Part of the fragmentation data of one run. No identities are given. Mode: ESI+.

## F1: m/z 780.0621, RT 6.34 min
[146.9826]=6 [184.0729]=53 [185.0757]=6 [575.5028]=12 [597.4850]=47 [721.4760]=77 [758.5684]=69 [759.5718]=100 [760.5770]=45 [778.0731]=4

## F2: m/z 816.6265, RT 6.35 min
[184.0730]=13 [758.5692]=100 [816.6172]=24

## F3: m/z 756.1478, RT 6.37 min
[125.0003]=3 [184.0720]=100 [185.0728]=3

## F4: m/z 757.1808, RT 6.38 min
[184.0726]=100 [185.0771]=8 [186.0747]=2 [502.3354]=3 [732.5555]=3 [754.5395]=3 [755.5305]=5 [755.5676]=3

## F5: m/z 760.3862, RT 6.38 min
[86.0975]=3 [124.9992]=6 [184.0721]=100 [185.0751]=46 [186.0767]=22 [758.1465]=10

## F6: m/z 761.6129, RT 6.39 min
[124.9997]=3 [184.0727]=100 [185.0759]=50 [186.0773]=38 [187.0803]=5 [759.1464]=8

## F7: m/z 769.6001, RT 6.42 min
[184.0726]=18 [579.5354]=11 [580.5372]=100 [597.4830]=6 [600.5074]=2 [721.4839]=10 [752.5490]=8 [758.5676]=80 [759.5777]=4

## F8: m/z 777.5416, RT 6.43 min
[184.0713]=3 [319.1921]=1 [478.3297]=9 [490.2943]=1 [502.3267]=13 [503.3257]=1 [509.3044]=1 [521.2964]=1 [575.4973]=4 [605.5511]=11 [605.5910]=1 [637.4144]=1 [649.4217]=6 [718.5140]=1 [737.4136]=2 [758.5541]=1 [758.5790]=1 [759.5570]=1 [777.5417]=100

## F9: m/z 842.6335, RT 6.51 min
[184.0730]=11 [784.5840]=100 [842.6296]=37

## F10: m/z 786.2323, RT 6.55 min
[86.0976]=2 [124.9997]=5 [184.0726]=100 [185.0757]=27 [186.0773]=5 [783.0806]=3 [784.0716]=3

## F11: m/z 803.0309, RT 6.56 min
[184.0705]=100 [185.0707]=12 [219.1709]=11 [345.2017]=3 [478.3288]=15 [479.3217]=5 [502.3322]=11 [526.3286]=5 [528.3328]=14 [528.3583]=5 [601.5123]=16 [602.5109]=7 [631.5519]=3 [675.4410]=4 [763.4615]=5 [784.5768]=21 [784.6081]=15 [784.6369]=7 [784.6815]=6 [785.5799]=8 [785.6171]=8 [786.5724]=9

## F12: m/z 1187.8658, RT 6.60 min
[184.0730]=10 [602.5031]=2 [623.4926]=6 [624.5046]=3 [747.4979]=7 [748.4882]=4 [784.5860]=71 [785.5847]=40 [806.5666]=100 [807.5694]=53 [808.5647]=4 [808.5916]=4 [809.5776]=3 [1187.8571]=71

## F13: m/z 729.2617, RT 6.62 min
[184.0721]=100 [711.5706]=13

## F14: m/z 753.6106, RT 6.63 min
[570.5177]=59 [694.5112]=100

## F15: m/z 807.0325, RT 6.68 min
[146.9810]=8 [184.0732]=100 [601.5208]=15 [623.4976]=76 [624.4937]=8 [747.4905]=74 [748.4973]=11 [784.5839]=13 [785.5872]=13

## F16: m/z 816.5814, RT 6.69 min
[184.0730]=15 [756.5450]=1 [757.5099]=1 [758.5671]=27 [816.5888]=100

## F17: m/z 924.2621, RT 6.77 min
[223.0614]=2 [266.9988]=2 [268.9720]=1 [281.0499]=6 [297.0760]=2 [297.0929]=1 [341.0183]=8 [355.0684]=21 [371.1008]=19 [415.0323]=1 [429.0898]=16 [445.1129]=12 [463.1331]=1 [503.1032]=2 [519.1353]=2 [577.1342]=2 [889.2335]=10 [921.3594]=1 [924.2689]=100

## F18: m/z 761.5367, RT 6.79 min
[86.0979]=4 [125.0000]=10 [184.0726]=100 [184.8562]=3 [184.9617]=6 [185.0750]=37 [496.3382]=4 [497.3418]=5 [505.3462]=2 [578.5212]=3 [759.1611]=18

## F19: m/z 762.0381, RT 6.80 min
[86.0978]=3 [125.0001]=9 [184.0728]=100 [185.0756]=34 [759.1570]=5

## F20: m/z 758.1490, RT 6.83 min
[124.9990]=2 [184.0734]=100 [185.0761]=3

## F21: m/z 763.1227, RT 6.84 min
[125.0003]=5 [184.0735]=100 [185.0765]=33 [186.0779]=15 [760.1619]=3

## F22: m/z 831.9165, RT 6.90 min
[146.9797]=3 [184.0731]=73 [185.0772]=7 [186.0776]=3 [627.5377]=6 [648.5594]=21 [648.6010]=4 [649.5162]=72 [744.6002]=3 [748.5873]=3 [772.5614]=40 [773.5070]=73 [773.5872]=10 [786.5985]=5 [810.5984]=100 [811.5979]=90 [812.6038]=11 [828.8944]=2 [828.9578]=3

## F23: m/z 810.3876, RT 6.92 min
[86.0978]=5 [124.9997]=11 [184.0725]=100 [184.8569]=9 [184.9634]=6 [185.0661]=9 [185.1682]=7 [506.3572]=4 [524.3688]=13 [526.3273]=6 [627.5312]=3 [808.0143]=36

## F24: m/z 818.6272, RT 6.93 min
[184.0726]=94 [677.5315]=3 [677.5601]=3 [760.5799]=100 [810.5956]=83 [816.0266]=4

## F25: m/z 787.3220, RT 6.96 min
[86.0979]=3 [124.9999]=7 [184.0724]=100 [185.0752]=22 [785.0911]=7

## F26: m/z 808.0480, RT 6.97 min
[146.9815]=5 [184.0723]=76 [185.0775]=6 [603.5342]=10 [625.5084]=30 [625.5349]=11 [749.5066]=71 [786.6011]=67 [787.6063]=100 [788.6078]=43 [805.9928]=4

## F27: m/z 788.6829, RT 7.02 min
[86.0980]=3 [124.9999]=7 [184.0728]=100 [185.0757]=56 [186.0773]=32 [525.3734]=3 [526.3767]=3 [786.0915]=17

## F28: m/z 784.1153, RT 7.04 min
[125.0005]=2 [184.0727]=100 [185.0763]=6

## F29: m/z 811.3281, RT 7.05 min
[124.9996]=4 [184.0728]=100 [185.0756]=17 [809.0120]=6

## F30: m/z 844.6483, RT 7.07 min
[184.0727]=11 [786.5975]=100 [844.6449]=27

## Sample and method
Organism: Homo sapiens
Method: positive mode QTOF
Treatment: subcutaneous leptin
Material: serum
Time: 12 months
Clinical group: fatty liver disease (NAFLD)
Dataset: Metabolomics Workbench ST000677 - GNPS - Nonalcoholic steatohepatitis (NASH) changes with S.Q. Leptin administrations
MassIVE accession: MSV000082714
